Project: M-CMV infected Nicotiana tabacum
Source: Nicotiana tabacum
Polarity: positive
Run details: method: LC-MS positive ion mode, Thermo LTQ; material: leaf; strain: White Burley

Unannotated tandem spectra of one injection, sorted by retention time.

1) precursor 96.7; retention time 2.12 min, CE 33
[
69.0	1
96.9	100
]

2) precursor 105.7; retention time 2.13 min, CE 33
[
72.7	5
86.9	3
87.9	6
89.0	3
105.8	100
]

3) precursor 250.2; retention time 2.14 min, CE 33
[
83.9	100
]

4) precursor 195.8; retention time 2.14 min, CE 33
[
163.2	29
163.9	100
177.2	8
178.0	6
179.0	4
181.7	8
]

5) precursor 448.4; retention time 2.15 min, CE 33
[
259.2	100
260.2	15
277.4	10
284.3	37
301.1	75
302.1	30
319.3	34
406.3	57
430.3	59
431.3	25
]

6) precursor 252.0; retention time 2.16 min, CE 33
[
84.0	5
84.9	3
139.1	4
233.2	6
235.0	100
]

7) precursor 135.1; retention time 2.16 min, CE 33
[
88.9	100
106.9	4
117.0	4
135.2	50
]

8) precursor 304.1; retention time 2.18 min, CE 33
[
199.1	19
286.2	12
286.9	100
]

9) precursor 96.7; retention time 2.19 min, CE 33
[
55.0	2
67.9	1
68.9	1
96.8	100
]

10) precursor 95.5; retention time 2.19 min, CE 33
[
94.8	100
95.9	85
]

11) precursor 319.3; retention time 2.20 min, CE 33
[
277.2	100
278.3	14
284.1	47
285.2	8
301.3	20
302.2	40
303.2	7
]

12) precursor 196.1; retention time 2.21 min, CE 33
[
163.9	100
177.1	4
181.6	6
]

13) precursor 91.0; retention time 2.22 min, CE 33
[
71.9	1
90.8	100
]

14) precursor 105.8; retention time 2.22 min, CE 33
[
72.9	5
87.0	4
87.9	6
89.0	3
105.9	100
]

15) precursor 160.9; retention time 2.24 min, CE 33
[
144.0	100
]

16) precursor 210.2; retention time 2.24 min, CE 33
[
191.1	25
192.1	100
193.1	43
]

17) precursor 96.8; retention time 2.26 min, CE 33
[
55.0	1
68.9	2
96.9	100
]

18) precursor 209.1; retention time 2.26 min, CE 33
[
190.1	17
191.1	100
192.0	99
193.1	17
]

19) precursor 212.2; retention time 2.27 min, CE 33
[
192.1	29
193.1	100
194.0	58
195.1	8
]

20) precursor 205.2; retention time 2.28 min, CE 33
[
188.0	100
]

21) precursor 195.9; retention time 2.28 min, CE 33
[
163.0	10
163.9	100
177.2	4
178.1	4
181.8	6
]

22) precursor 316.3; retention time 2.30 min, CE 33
[
102.0	100
102.9	3
123.0	29
127.9	4
133.0	3
184.2	9
255.0	4
]

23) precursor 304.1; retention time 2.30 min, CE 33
[
199.0	18
285.4	4
286.8	100
]

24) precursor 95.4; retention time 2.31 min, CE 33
[
94.8	100
95.8	90
]

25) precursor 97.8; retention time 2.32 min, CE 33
[
54.9	3
68.9	3
69.9	1
81.1	1
97.9	100
]

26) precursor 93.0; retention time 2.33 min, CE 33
[
60.1	1
60.9	2
73.8	1
90.9	3
92.9	100
]

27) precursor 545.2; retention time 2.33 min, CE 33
[
330.2	39
348.1	27
366.1	100
492.0	7
527.3	8
528.1	53
]

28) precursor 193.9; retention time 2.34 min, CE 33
[
135.1	6
159.0	38
160.9	6
161.8	32
165.0	3
166.1	4
175.1	10
176.2	30
176.9	100
179.6	3
]

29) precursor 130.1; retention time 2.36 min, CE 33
[
73.9	2
130.1	100
]

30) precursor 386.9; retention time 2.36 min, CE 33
[
174.1	20
190.0	40
224.2	5
340.1	6
351.3	25
352.1	100
355.1	5
368.2	3
369.3	12
370.3	4
]

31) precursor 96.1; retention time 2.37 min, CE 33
[
95.0	98
95.9	100
]

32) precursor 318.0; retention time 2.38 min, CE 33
[
121.0	5
179.1	5
180.0	5
187.2	15
205.0	71
229.2	33
247.1	62
265.0	100
300.4	8
301.0	57
]

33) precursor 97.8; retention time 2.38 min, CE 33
[
55.0	1
97.9	100
]

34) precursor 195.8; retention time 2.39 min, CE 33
[
163.2	24
164.1	100
177.0	6
177.9	5
181.9	4
]

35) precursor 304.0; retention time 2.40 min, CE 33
[
111.0	3
199.0	24
285.4	6
286.3	28
287.0	100
]

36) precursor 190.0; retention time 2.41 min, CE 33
[
173.0	100
]

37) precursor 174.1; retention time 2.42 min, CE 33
[
71.9	7
100.0	28
113.9	20
117.9	78
119.1	5
130.1	4
155.1	4
156.1	42
157.1	14
174.1	100
]

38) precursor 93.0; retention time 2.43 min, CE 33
[
56.9	1
57.7	1
61.0	1
61.8	1
75.0	1
77.9	1
92.8	100
]

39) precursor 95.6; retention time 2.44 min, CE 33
[
94.9	99
95.9	100
]

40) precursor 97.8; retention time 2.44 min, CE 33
[
54.9	3
70.0	1
95.0	1
97.9	100
]

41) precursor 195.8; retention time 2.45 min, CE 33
[
163.2	27
163.9	100
177.1	12
178.0	6
181.6	7
]

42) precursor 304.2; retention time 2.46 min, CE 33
[
199.1	18
286.8	100
]

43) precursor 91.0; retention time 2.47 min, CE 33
[
89.9	100
90.8	52
]

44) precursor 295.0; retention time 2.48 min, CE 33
[
198.0	3
223.6	5
232.9	4
250.7	4
276.7	7
277.8	100
]

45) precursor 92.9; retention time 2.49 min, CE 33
[
61.0	1
74.7	1
91.0	1
93.0	100
]

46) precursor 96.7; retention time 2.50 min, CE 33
[
68.9	1
96.9	100
]

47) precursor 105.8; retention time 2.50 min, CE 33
[
60.0	1
72.9	8
76.9	2
86.8	3
87.9	7
88.9	3
106.1	100
]

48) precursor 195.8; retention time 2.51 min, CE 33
[
163.2	21
163.9	100
177.0	5
177.9	5
179.0	3
181.7	7
]

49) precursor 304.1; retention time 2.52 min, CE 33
[
199.1	22
285.4	4
286.3	29
287.0	100
]

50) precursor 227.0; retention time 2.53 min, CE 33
[
114.0	100
]

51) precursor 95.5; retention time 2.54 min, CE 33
[
95.0	100
96.0	78
]

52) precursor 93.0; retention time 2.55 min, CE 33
[
60.8	1
64.9	1
73.9	1
74.8	3
93.0	100
]

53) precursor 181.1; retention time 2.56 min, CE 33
[
122.0	58
132.9	37
134.0	65
135.1	17
135.9	61
149.0	11
153.1	12
162.2	6
163.2	42
164.0	100
]

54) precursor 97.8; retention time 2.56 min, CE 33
[
54.9	2
68.9	3
97.9	100
]

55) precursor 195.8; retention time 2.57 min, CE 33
[
163.0	13
163.8	100
177.2	4
178.1	9
181.9	4
]

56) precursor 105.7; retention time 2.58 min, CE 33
[
72.9	5
86.9	5
88.0	11
89.0	3
105.9	100
]

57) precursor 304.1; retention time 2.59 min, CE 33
[
199.2	20
285.4	3
286.3	14
287.0	100
]

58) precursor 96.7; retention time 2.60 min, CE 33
[
68.9	1
96.9	100
]

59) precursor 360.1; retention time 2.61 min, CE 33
[
163.1	64
181.0	100
197.0	4
197.9	7
325.0	12
]

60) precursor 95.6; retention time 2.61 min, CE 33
[
94.9	100
95.9	92
]

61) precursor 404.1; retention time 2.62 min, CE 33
[
180.1	4
207.1	21
225.0	100
386.6	4
]

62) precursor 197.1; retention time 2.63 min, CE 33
[
151.2	6
163.9	19
178.2	20
179.1	100
]

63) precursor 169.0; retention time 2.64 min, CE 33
[
150.3	7
151.0	100
]

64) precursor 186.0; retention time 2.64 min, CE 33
[
109.9	100
110.9	9
156.9	7
167.0	40
168.0	7
169.0	56
]

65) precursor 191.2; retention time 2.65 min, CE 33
[
130.0	8
131.0	4
144.3	3
161.0	14
162.1	5
172.9	100
174.2	11
]

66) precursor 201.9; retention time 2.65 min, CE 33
[
156.1	5
158.8	3
165.2	4
167.2	5
173.4	5
174.1	8
183.0	12
184.1	34
185.1	100
]

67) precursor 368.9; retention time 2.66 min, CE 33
[
109.9	5
185.0	100
]

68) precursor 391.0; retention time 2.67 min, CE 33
[
206.0	5
207.1	100
]

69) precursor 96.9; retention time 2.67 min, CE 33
[
68.8	2
96.9	100
]

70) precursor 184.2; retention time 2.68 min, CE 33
[
109.0	17
109.9	100
166.1	7
167.0	35
]

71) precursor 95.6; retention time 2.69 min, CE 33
[
94.9	92
95.9	100
]

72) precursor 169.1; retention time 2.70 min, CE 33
[
141.0	5
150.1	30
151.0	100
152.2	3
]

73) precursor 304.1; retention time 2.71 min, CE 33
[
199.1	20
285.6	5
286.8	100
]

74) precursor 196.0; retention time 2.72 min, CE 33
[
163.0	11
163.9	100
177.2	4
178.1	4
179.0	3
181.7	5
]

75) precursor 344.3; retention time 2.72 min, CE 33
[
327.3	100
]

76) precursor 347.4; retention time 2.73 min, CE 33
[
311.2	11
312.2	3
328.6	13
329.4	100
330.3	24
]

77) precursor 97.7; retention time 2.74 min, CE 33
[
54.9	2
68.9	2
69.9	1
97.9	100
]

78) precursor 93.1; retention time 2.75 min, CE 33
[
73.0	1
74.8	1
93.1	100
]

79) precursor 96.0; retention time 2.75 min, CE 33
[
95.0	100
96.0	76
]

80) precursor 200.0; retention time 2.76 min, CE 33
[
154.0	100
183.0	9
]

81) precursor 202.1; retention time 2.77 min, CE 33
[
154.2	8
155.2	45
156.0	100
184.0	4
185.0	13
]

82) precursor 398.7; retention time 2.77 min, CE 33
[
154.0	15
200.0	100
]

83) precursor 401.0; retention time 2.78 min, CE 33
[
154.0	13
155.0	4
156.0	7
200.1	100
201.1	48
202.0	53
]

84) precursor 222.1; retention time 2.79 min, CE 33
[
159.0	20
161.1	16
164.9	27
175.1	17
178.1	28
189.9	16
203.2	57
204.1	100
205.1	72
207.2	24
]

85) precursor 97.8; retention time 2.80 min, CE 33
[
54.9	1
68.9	2
95.0	1
97.9	100
]

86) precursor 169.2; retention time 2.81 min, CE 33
[
141.0	15
150.1	36
151.1	100
152.0	79
]

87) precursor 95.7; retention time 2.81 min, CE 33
[
94.8	93
95.9	100
]

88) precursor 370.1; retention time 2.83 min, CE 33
[
177.0	3
335.2	100
353.1	5
]

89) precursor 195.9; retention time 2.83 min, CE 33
[
163.1	18
163.8	100
177.2	6
178.1	6
181.7	6
]

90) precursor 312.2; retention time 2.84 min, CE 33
[
162.9	6
295.0	100
]

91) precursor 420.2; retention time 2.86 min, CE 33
[
145.0	9
162.9	7
205.1	13
217.1	11
241.1	9
253.0	12
259.1	36
270.9	22
277.0	16
295.0	100
]

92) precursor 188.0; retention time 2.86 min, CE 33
[
171.0	100
]

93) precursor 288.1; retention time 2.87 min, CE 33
[
160.8	8
180.2	8
217.0	10
235.1	16
252.9	91
269.6	5
270.9	100
]

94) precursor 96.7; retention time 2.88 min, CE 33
[
68.9	1
96.9	100
]

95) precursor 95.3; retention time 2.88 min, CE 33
[
93.9	100
94.9	91
]

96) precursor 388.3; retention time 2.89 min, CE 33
[
327.3	7
371.2	100
]

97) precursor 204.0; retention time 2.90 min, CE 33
[
186.9	100
]

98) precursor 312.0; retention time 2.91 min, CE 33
[
163.0	8
294.9	100
]

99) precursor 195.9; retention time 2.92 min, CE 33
[
163.1	13
163.9	100
177.2	5
178.1	4
181.6	6
]

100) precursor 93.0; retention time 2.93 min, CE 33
[
60.1	1
73.8	2
75.0	1
92.9	100
]
